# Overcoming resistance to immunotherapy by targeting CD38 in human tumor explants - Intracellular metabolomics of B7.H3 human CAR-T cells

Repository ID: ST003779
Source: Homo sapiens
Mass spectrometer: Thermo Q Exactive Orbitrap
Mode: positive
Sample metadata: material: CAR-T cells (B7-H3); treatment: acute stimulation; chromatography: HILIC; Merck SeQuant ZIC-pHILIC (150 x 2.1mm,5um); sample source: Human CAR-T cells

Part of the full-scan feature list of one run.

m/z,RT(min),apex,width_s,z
709.936,11.62,4.8e6,44,1
710.079,11.62,4.5e6,41,-
177.087,11.68,2.1e7,20,1
709.793,11.73,3.3e6,43,-
347.073,11.93,5.3e6,12,1
166.071,11.93,3.8e6,11,-
307.077,11.97,4.8e6,9,1
166.071,12.03,3.8e6,7,-
171.113,12.36,3.9e6,291,-
116.071,12.54,7.0e6,17,1
230.114,12.54,3.6e6,24,1
133.097,12.56,5.9e6,17,1
161.129,12.72,3.3e6,8,-
161.129,12.82,4.0e6,11,1
101.071,13.13,1.1e7,7,-
101.071,13.23,2.7e7,5,-
101.071,13.27,3.8e7,5,-
177.087,13.31,3.5e7,22,1
145.061,13.31,4.0e6,22,-
101.071,13.43,7.2e7,12,-
155.127,13.43,6.7e6,6,-
246.181,13.47,6.6e6,20,1
101.071,13.55,7.6e7,14,1
102.074,13.55,3.6e6,33,1
147.113,13.57,1.0e7,18,1
130.087,13.57,5.9e6,18,1
137.104,13.59,1.1e7,18,-
155.127,13.61,2.3e7,14,-
101.071,13.70,5.9e7,17,-
118.086,13.84,5.3e6,26,-
100.087,13.96,1.5e7,7,1
100.087,14.00,1.4e7,20,1
175.119,14.14,2.3e8,23,1
185.128,14.15,1.1e8,22,1
184.124,14.15,5.4e6,23,-
118.086,14.15,5.1e6,175,-
89.071,15.32,3.7e6,37,1
119.082,15.62,3.2e6,29,1
165.088,16.46,3.2e6,57,-
165.087,16.68,4.0e6,11,-
165.087,16.76,4.4e6,5,-
165.087,16.84,4.6e6,5,-
124.087,17.02,3.5e6,5,1
165.087,17.38,8.1e7,11,-
165.087,17.50,1.1e8,14,1
124.087,17.50,3.8e6,5,-
186.222,17.58,2.0e7,6,1
130.159,17.58,6.9e6,6,1
83.061,17.58,5.5e6,5,1
124.087,17.58,3.6e6,5,-
105.043,17.58,3.3e6,5,-
124.087,17.66,7.2e6,5,-
128.954,17.85,5.7e8,25,1
234.918,17.85,1.7e8,22,1
340.882,17.85,8.1e7,21,1
168.946,17.85,6.0e7,24,1
446.847,17.85,3.3e7,18,1
486.840,17.85,1.8e7,18,1
552.812,17.85,1.5e7,18,1
314.903,17.85,8.2e6,20,1
530.830,17.85,6.7e6,18,-
614.811,17.85,5.9e6,17,1
592.830,17.85,5.9e6,18,-
658.776,17.85,4.7e6,17,1
420.868,17.85,3.9e6,18,-
274.910,17.87,1.5e8,22,1
380.875,17.87,4.9e7,20,1
208.939,17.87,1.3e7,23,1
252.929,17.87,8.9e6,24,-
358.893,17.87,6.7e6,21,1
592.804,17.87,5.3e6,18,1
636.794,17.87,5.0e6,17,1
698.793,17.87,3.9e6,18,-
318.900,17.88,1.9e7,22,1
402.883,17.88,1.7e7,21,1
424.865,17.88,1.6e7,20,1
570.848,17.88,8.2e6,18,1
508.848,17.88,8.0e6,20,-
486.865,17.88,7.4e6,21,1
464.884,17.88,5.6e6,21,1
654.830,17.88,5.0e6,21,-
676.812,17.88,5.0e6,17,1
548.867,17.88,4.3e6,20,1
526.884,17.88,4.0e6,21,-
632.848,17.88,3.9e6,21,1
716.831,17.88,3.7e6,18,-
296.918,17.90,7.2e6,23,-
128.949,17.90,4.1e6,18,-
128.950,17.94,3.8e6,17,-
144.928,18.19,2.4e7,18,1
250.892,18.19,5.9e6,13,1
290.885,18.19,4.3e6,13,1
130.159,18.23,4.8e6,98,1
105.043,18.23,4.2e6,6,-
83.061,18.23,3.8e6,6,1
160.902,18.33,8.4e6,7,1
165.087,18.83,4.9e6,10,-
118.086,18.97,6.5e6,114,-
212.096,19.66,1.7e7,103,1
171.113,19.66,3.2e6,50,1
128.954,19.86,3.3e6,10,-
132.102,19.90,6.4e6,50,1
